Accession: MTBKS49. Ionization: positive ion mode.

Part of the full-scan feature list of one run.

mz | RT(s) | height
708.231 | 751 | 7.6e1
692.218 | 751 | 6.2e1
177.050 | 751 | 6.0e1
597.400 | 751 | 5.7e1
631.405 | 751 | 4.2e1
676.222 | 751 | 1.2e2
690.242 | 751 | 1.1e2
686.255 | 751 | 5.8e1
645.427 | 751 | 5.6e1
654.254 | 751 | 5.3e1
935.349 | 751 | 4.9e1
687.250 | 752 | 1.0e2
660.218 | 752 | 7.8e1
616.406 | 752 | 5.4e1
641.273 | 753 | 1.1e2
243.879 | 753 | 1.1e2
670.256 | 753 | 4.3e1
140.987 | 754 | 9.9e1
705.257 | 754 | 9.1e1
489.343 | 754 | 4.5e1
654.264 | 754 | 4.3e1
687.264 | 755 | 9.9e1
111.518 | 755 | 6.5e1
478.698 | 755 | 5.3e1
427.201 | 755 | 5.2e1
276.047 | 756 | 7.4e1
672.259 | 757 | 7.5e1
621.272 | 757 | 4.2e1
278.042 | 758 | 4.1e1
205.083 | 758 | 5.4e1
597.396 | 758 | 5.3e1
673.278 | 759 | 1.4e2
631.406 | 759 | 4.6e1
383.156 | 759 | 1.3e2
726.432 | 759 | 9.4e1
705.277 | 759 | 8.2e1
811.331 | 759 | 7.6e1
384.155 | 759 | 6.6e1
732.384 | 759 | 6.1e1
297.069 | 759 | 4.3e1
